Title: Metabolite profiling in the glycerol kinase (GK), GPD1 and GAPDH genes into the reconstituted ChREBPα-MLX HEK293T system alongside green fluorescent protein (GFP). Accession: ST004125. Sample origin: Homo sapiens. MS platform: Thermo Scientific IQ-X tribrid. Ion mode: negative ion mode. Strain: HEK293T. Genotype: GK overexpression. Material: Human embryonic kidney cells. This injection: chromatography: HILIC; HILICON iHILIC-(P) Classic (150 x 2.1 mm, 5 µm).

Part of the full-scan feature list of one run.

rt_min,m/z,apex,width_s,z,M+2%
1.49,157.123,3.6e7,4,1,-
1.49,116.960,1.4e6,6,-,-
1.49,89.024,1.1e6,6,-,-
1.49,213.150,9.7e5,4,1,-
1.49,173.118,8.2e5,6,1,-
1.49,220.887,6.6e5,4,-,-
1.49,138.941,6.5e5,4,-,-
1.49,100.986,6.2e5,4,-,-
1.49,234.077,3.8e5,6,-,-
1.49,122.968,3.4e5,4,-,-
1.49,177.092,3.4e5,4,-,-
1.49,253.144,3.2e5,4,-,-
1.49,160.949,3.2e5,4,-,-
1.49,229.144,3.0e5,4,-,-
1.49,134.047,2.8e5,6,-,-
1.49,182.931,2.8e5,4,-,-
1.49,257.939,2.6e5,4,-,-
1.49,190.087,2.6e5,4,-,-
1.49,273.098,2.4e5,4,-,-
1.49,116.929,2.4e5,4,-,-
1.49,215.129,2.3e5,4,-,-
1.49,128.035,2.3e5,6,-,-
1.51,112.052,1.2e6,15,-,-
1.51,94.981,1.2e6,15,1,-
1.51,200.093,3.2e5,6,-,-
1.53,143.108,9.1e6,6,1,-
1.53,115.040,5.3e6,6,1,-
1.53,215.165,3.3e5,9,1,-
1.53,142.051,3.2e5,8,-,-
1.53,211.097,2.6e5,10,-,-
1.56,229.108,4.3e5,7,1,-
1.58,112.986,1.2e6,9,-,-
1.58,159.102,3.6e5,10,-,-
1.61,129.055,7.1e7,6,1,1
1.61,130.059,5.0e6,6,1,-
1.61,87.009,2.0e6,6,-,-
1.61,599.320,1.5e6,6,1,-
1.61,215.092,1.4e6,6,1,-
1.61,185.082,1.0e6,6,1,-
1.61,159.066,6.7e5,6,-,-
1.61,259.118,5.8e5,6,1,-
1.61,145.087,5.6e5,7,1,-
1.61,289.129,5.5e5,9,1,22
1.61,524.299,5.1e5,6,1,-
1.61,227.092,4.8e5,19,1,-
1.61,285.126,4.6e5,7,1,-
1.61,241.108,4.4e5,10,1,-
1.61,522.283,4.2e5,6,1,-
1.61,185.118,4.2e5,10,1,-
1.61,257.103,4.0e5,7,1,-
1.61,101.061,3.6e5,6,-,-
1.61,255.124,3.4e5,6,1,-
1.61,76.970,3.3e5,7,-,-
1.61,85.066,3.1e5,4,-,-
1.61,619.288,2.7e5,4,1,-
1.61,261.134,2.6e5,13,1,-
1.61,213.113,2.6e5,7,-,-
1.61,182.046,2.6e5,6,-,-
1.61,175.097,2.6e5,6,-,-
1.61,255.087,2.4e5,7,1,-
1.61,239.092,2.3e5,7,1,-
1.61,257.139,2.3e5,10,1,-
1.61,97.066,2.2e5,7,-,-
1.63,597.304,1.1e6,6,1,-
1.66,171.103,9.8e5,12,1,-
1.66,571.288,2.7e5,7,1,-
1.68,115.076,2.4e6,6,1,-
1.68,187.134,5.0e5,9,1,-
1.68,241.144,4.8e5,9,1,-
1.68,199.097,4.5e5,7,1,-
1.68,331.142,3.6e5,7,2,-
1.68,187.097,2.4e5,21,1,-
1.71,201.077,5.6e5,7,1,-
1.71,820.570,3.9e5,9,1,-
1.71,846.586,2.7e5,6,1,-
1.71,818.555,2.3e5,9,1,-
1.73,792.539,4.9e5,7,1,15
1.76,202.108,9.9e6,6,1,1
1.76,236.093,5.5e6,6,1,-
1.76,131.071,2.0e6,7,1,1
1.76,165.056,3.2e5,7,-,-
1.78,115.040,1.3e7,6,1,1
1.78,157.087,4.5e5,7,1,-
1.78,195.033,3.6e5,6,-,-
1.78,135.045,3.0e5,6,-,-
1.81,173.118,1.2e6,9,1,-
1.81,127.076,6.1e5,7,1,-
1.81,271.119,2.8e5,7,1,-
1.81,211.028,2.5e5,6,-,-
1.81,169.087,2.5e5,9,1,-
1.83,353.049,8.2e6,7,1,4
1.83,227.129,3.0e5,9,1,-
1.86,97.066,3.3e6,6,1,-
1.86,159.066,1.8e6,7,1,-
1.86,245.103,7.9e5,12,1,-
1.86,371.059,5.0e5,6,1,-
1.86,139.076,4.3e5,6,-,-
1.86,199.061,4.1e5,9,1,-
1.86,171.066,2.7e5,10,1,-
1.86,152.986,2.4e5,6,-,-
1.88,173.045,1.6e6,6,1,-
1.88,101.024,1.5e6,6,1,-
1.88,87.009,6.5e5,13,1,-
1.88,192.066,5.3e5,7,1,-
1.88,436.283,3.5e5,7,1,-
1.91,220.065,3.3e6,7,1,4
1.91,157.051,1.0e6,9,1,-
1.91,478.294,5.7e5,9,1,-
1.91,125.061,5.6e5,9,1,-
1.91,169.051,4.5e5,9,-,-
1.91,201.113,2.9e5,9,-,-
1.93,117.056,1.1e7,7,1,1
1.93,101.061,1.6e6,9,1,-
1.93,203.092,7.5e5,9,1,-
1.93,213.077,6.1e5,7,1,-
1.93,241.119,6.0e5,6,1,-
1.93,126.002,5.7e5,9,-,-
1.93,169.992,2.4e5,7,-,-
1.96,190.054,1.6e7,6,1,4
1.96,188.093,7.2e6,6,1,-
1.96,194.013,1.3e6,10,1,5
1.96,143.071,1.1e6,15,1,-
1.96,142.051,1.1e6,6,1,3
1.96,148.044,1.0e6,6,1,4
1.96,89.024,8.1e5,30,-,-
1.96,452.278,4.4e5,6,1,-
1.96,231.087,3.2e5,7,1,-
1.96,248.973,3.1e5,46,-,-
1.96,71.050,2.7e5,6,-,-
1.96,128.018,2.7e5,7,-,-
1.96,76.970,2.5e5,21,-,-
1.98,121.029,8.6e6,6,1,-
1.98,209.045,6.9e5,7,1,-
2.00,178.051,1.3e6,7,1,-
2.00,159.103,4.2e5,7,1,-
2.00,158.082,2.4e5,15,-,-
2.03,584.356,2.6e5,7,1,-
2.05,582.341,6.5e5,7,1,-
2.05,172.062,3.8e5,7,1,-
2.05,435.251,3.2e5,7,1,-
2.05,175.061,2.9e5,12,1,-
2.05,128.072,2.3e5,7,-,-
2.08,146.028,3.4e5,5,-,-
2.10,129.056,1.8e6,12,1,-
2.10,556.325,1.2e6,8,1,6
2.10,174.023,6.1e5,14,1,-
2.10,409.236,5.5e5,8,1,-
2.10,176.039,5.4e5,8,1,4
2.10,127.040,4.6e5,8,1,-
2.10,217.108,4.6e5,8,1,-
2.10,188.056,4.3e5,12,1,-
2.10,128.035,2.9e5,18,-,-
2.10,235.119,2.8e5,8,1,-
2.13,143.035,3.1e5,8,-,-
2.13,542.346,3.0e5,6,1,-
2.13,554.310,2.8e5,6,1,-
2.13,177.077,2.6e5,12,-,-
2.15,87.045,8.7e5,8,1,-
2.15,136.991,6.2e5,8,1,4
2.15,275.104,3.7e5,6,1,-
2.21,192.033,5.1e6,5,1,4
2.21,162.023,3.2e6,5,-,-
2.21,114.056,1.5e6,6,1,-
2.21,115.040,1.4e6,6,-,-
2.21,178.027,6.8e5,5,-,-
2.21,191.082,5.6e5,5,-,-
2.21,357.061,5.5e5,5,-,-
2.21,144.012,4.9e5,6,1,-
2.21,158.046,4.3e5,6,-,-
2.21,84.045,2.7e5,5,-,-
2.28,252.088,3.2e5,6,1,-
2.31,94.981,9.4e5,36,1,-
2.31,89.024,7.2e5,9,-,-
2.39,110.976,1.5e6,6,1,21
2.39,94.981,9.3e5,8,-,-
2.39,89.025,6.9e5,6,-,-
2.39,112.052,4.3e5,6,-,-
2.39,115.040,3.6e5,8,-,-
2.44,110.976,1.4e6,14,1,4
2.44,94.980,9.5e5,25,-,-
2.49,103.040,9.3e5,16,-,-
2.49,134.047,4.4e5,19,1,-
2.49,87.009,4.1e5,8,-,-
2.52,121.041,4.4e5,11,1,-
2.55,145.050,3.5e5,8,1,-
2.57,162.023,1.1e6,17,-,-
2.60,115.040,1.0e6,14,1,1
2.62,85.029,2.4e5,6,-,-
2.68,85.029,1.4e6,9,1,-
2.70,129.019,5.2e6,8,1,1
2.70,85.030,1.5e6,6,1,-
2.75,94.981,7.8e5,8,-,-
2.78,166.018,1.3e6,14,1,4
2.78,160.061,6.7e5,22,1,-
2.81,130.051,1.1e6,14,1,1
2.81,88.040,9.3e5,15,1,-
2.81,115.004,4.2e5,8,1,-
2.81,252.088,2.9e5,21,1,-
2.83,218.103,6.6e6,15,1,1
2.83,168.066,1.7e6,11,1,-
2.86,89.024,2.3e6,6,-,-
2.91,126.905,1.3e6,9,-,-
2.91,190.072,1.3e6,11,1,1
2.91,281.099,5.6e5,11,1,2
2.91,190.018,4.7e5,17,1,4
2.91,173.045,3.3e5,12,1,-
2.91,112.040,2.5e5,65,1,-
2.91,146.046,2.5e5,11,1,-
2.93,94.980,1.2e6,6,-,-
2.93,90.028,4.4e5,5,-,-
2.96,90.028,2.7e5,9,-,-
3.38,187.042,7.2e6,53,-,-
3.38,186.045,1.8e6,53,-,-
3.38,90.028,1.7e6,21,1,-
3.58,293.033,2.6e5,7,1,-
3.63,181.050,2.7e5,45,1,-
3.67,89.024,5.4e7,35,1,-
3.84,89.024,6.2e7,12,1,1
3.84,90.028,2.5e6,12,1,1
3.84,188.045,4.9e5,53,-,-
3.87,221.012,7.1e5,28,1,5
3.87,87.009,2.9e5,34,-,-
3.89,103.040,2.2e6,6,1,-
3.89,160.061,1.1e6,6,1,-
3.89,73.029,3.1e5,6,-,-
3.92,94.980,4.1e5,6,-,-
3.92,119.035,4.0e5,6,1,-
3.92,199.037,3.3e5,4,-,-
3.92,152.002,2.4e5,6,-,-
3.94,146.046,7.0e6,6,1,1
3.94,102.056,4.0e5,6,1,-
3.99,326.124,3.7e5,9,1,2
4.02,112.052,3.3e5,14,1,-
4.09,124.991,1.5e6,8,1,4
4.17,237.091,7.1e6,12,1,4
4.17,475.190,4.4e5,9,1,8
4.19,89.024,1.5e7,6,-,-
4.22,128.035,8.2e7,9,1,1
4.22,129.039,4.9e6,9,1,1
4.22,94.981,1.2e6,57,-,-
4.22,76.970,3.2e5,10,-,-
4.22,126.020,3.1e5,7,-,-
4.22,112.986,2.4e5,24,-,-
4.24,89.024,2.0e7,9,1,-
4.24,144.030,3.9e5,7,1,-
4.24,176.056,3.6e5,7,1,-
4.24,295.033,2.5e5,9,1,6
4.24,257.078,2.5e5,10,1,-
4.34,322.114,2.7e5,9,1,3
4.37,455.181,6.1e5,10,1,4
4.37,74.025,2.5e5,4,-,-
4.39,217.083,3.6e6,9,1,1
4.44,146.046,1.2e7,10,1,1
4.44,116.035,8.4e5,9,1,-
4.44,74.025,8.1e5,7,1,-
4.44,98.025,3.1e5,9,1,-
4.44,104.035,2.7e5,7,1,-
4.51,164.071,1.3e7,9,1,-
4.51,147.045,7.7e5,9,-,-
4.51,192.033,4.4e5,7,1,-
4.54,80.917,8.3e5,6,-,-
4.54,78.919,7.4e5,12,-,-
4.56,187.072,4.0e5,7,1,12
4.59,80.917,7.7e5,13,-,-
4.69,203.067,2.9e5,9,1,-
4.74,89.024,5.6e6,14,-,-
4.84,89.024,4.9e6,9,-,-
4.92,455.181,3.1e5,24,1,-
4.99,74.025,3.3e5,27,1,-
5.02,130.087,1.4e7,9,1,-
5.02,131.091,1.0e6,9,1,-
5.02,121.051,3.6e5,9,1,-
5.02,116.035,3.6e5,9,-,-
5.04,151.026,1.8e6,11,1,-
5.07,94.981,6.3e5,9,-,-
5.07,116.072,2.5e5,9,1,-
5.09,116.035,4.2e5,8,-,-
5.17,116.035,4.7e5,9,-,-
5.17,96.970,3.3e5,6,-,-
5.19,74.025,2.8e5,12,-,-
5.24,192.033,1.3e6,20,1,4
5.27,130.087,1.1e7,11,1,-
5.27,131.091,7.7e5,11,1,-
5.27,139.051,3.2e5,12,1,-
5.37,130.087,4.6e6,6,-,-
5.42,148.044,1.6e6,12,1,4
5.45,256.059,8.4e5,20,1,31
5.47,187.072,3.9e6,11,1,1
5.47,96.970,1.4e6,8,-,-
5.47,130.087,1.4e6,15,-,-
5.50,185.057,7.4e5,11,1,4
5.57,218.103,2.9e5,15,1,-
5.60,89.024,1.2e7,9,1,1
5.60,243.062,2.4e6,9,1,2
5.60,203.082,1.6e6,9,1,-
5.60,208.934,1.5e6,32,-,-
5.60,94.981,8.5e5,29,-,-
5.60,210.931,6.0e5,30,-,-
5.60,310.097,4.7e5,7,1,3
5.60,134.895,3.7e5,21,-,-
5.60,278.055,3.0e5,7,1,33
5.62,203.067,5.3e6,9,1,1
5.62,96.970,3.6e6,10,1,38
5.62,173.057,1.9e6,9,1,1
5.62,90.028,4.4e5,9,-,-
5.62,108.902,3.2e5,10,-,-
5.62,239.044,2.8e5,9,1,32
5.62,113.036,2.7e5,14,-,-
5.62,76.970,2.2e5,7,-,-
5.65,157.025,3.6e5,21,1,-
5.65,92.928,3.5e5,18,-,-
5.65,94.925,2.3e5,18,-,-
5.70,186.113,3.4e5,15,1,-
5.70,230.103,2.5e5,15,1,-
5.80,155.046,6.1e5,11,1,-
5.85,256.094,5.3e5,9,1,1
5.85,146.082,3.2e5,9,1,-
5.88,215.067,2.3e5,9,1,-
5.90,187.038,3.3e6,11,1,34
5.90,255.035,7.3e5,15,-,-
5.95,192.033,3.9e6,11,1,4
5.95,116.072,2.2e6,6,1,1
5.95,233.078,1.1e6,8,1,1
5.98,152.996,1.9e6,8,1,1
5.98,274.104,2.7e5,8,1,-
6.00,116.072,3.4e6,8,1,-
6.03,173.057,1.2e6,9,1,-
6.03,392.167,4.4e5,10,1,3
6.08,96.970,3.0e6,6,-,-
6.10,116.072,2.2e6,7,-,-
6.10,180.033,4.1e5,10,1,-
6.13,105.019,7.3e5,6,1,-
6.13,236.060,6.6e5,9,1,5
6.13,71.014,2.9e5,6,-,-
6.15,114.056,2.4e7,9,1,-
6.15,98.967,2.1e6,9,-,-
6.15,115.059,1.3e6,9,1,2
6.15,142.051,4.9e5,13,1,-
6.15,101.024,4.8e5,7,-,-
6.15,134.895,4.5e5,13,-,-
6.15,132.868,3.3e5,16,-,-
6.15,293.010,2.4e5,6,-,-
6.18,293.068,4.7e5,7,1,-
6.18,187.097,2.3e5,10,-,-
6.20,89.024,1.9e7,9,1,1
6.20,367.105,3.0e6,7,1,4
6.20,360.087,1.6e6,6,1,3
6.20,366.109,8.3e5,7,-,-
6.20,242.078,2.8e5,7,-,-
6.22,215.032,5.9e7,10,1,35
6.22,179.056,8.9e6,9,1,1
6.22,96.970,6.6e6,11,1,38
6.22,128.035,6.2e6,11,-,-
6.22,154.087,1.7e6,14,1,-
6.22,112.986,1.0e6,13,1,-
6.22,161.045,1.0e6,10,1,-
6.22,143.035,7.0e5,11,1,-
6.22,113.024,6.9e5,11,1,-
6.22,245.043,6.8e5,9,1,39
6.22,232.065,5.9e5,11,1,5
6.22,101.024,5.2e5,7,1,-
6.22,119.035,4.8e5,11,1,8
6.22,71.014,4.4e5,7,1,-
6.22,87.009,3.9e5,14,1,-
6.22,256.059,3.6e5,10,1,35
6.22,108.902,3.6e5,16,-,-
6.22,131.035,3.4e5,11,1,-
6.22,103.999,2.6e5,9,-,-
6.22,110.899,2.4e5,16,-,-
6.22,125.001,2.3e5,16,-,-
6.25,157.037,2.8e6,7,1,1
6.25,149.045,2.3e6,6,1,-
6.25,102.020,6.2e5,12,-,-
6.25,283.030,3.7e5,9,1,-
6.25,92.928,2.4e5,12,-,-
6.27,96.970,4.8e6,7,1,1
6.27,208.934,4.5e5,10,-,-
6.27,275.071,2.3e5,9,1,-
6.29,89.024,1.3e7,7,1,-
6.40,135.030,5.2e6,9,1,1
6.53,208.935,3.3e5,6,-,-
6.53,173.082,2.5e5,6,-,-
6.55,245.043,2.3e7,6,1,2
6.55,128.035,8.7e6,7,1,-
6.55,167.021,4.5e6,6,1,-
6.55,211.001,2.2e6,6,1,-
6.55,149.045,1.8e6,6,-,-
6.55,316.097,1.7e6,6,1,-
6.55,146.082,1.3e6,6,1,-
6.55,196.074,1.2e6,6,1,31
6.55,168.078,7.4e5,6,-,-
6.55,140.072,6.6e5,6,-,-
6.55,190.072,4.7e5,6,1,8
6.55,117.019,4.7e5,6,1,-
6.55,146.046,4.3e5,6,1,7
6.55,252.055,3.5e5,6,-,-
6.55,132.868,3.2e5,6,-,-
6.55,216.043,2.6e5,6,-,-
6.55,293.081,2.5e5,6,-,-
6.55,263.071,2.3e5,6,-,-
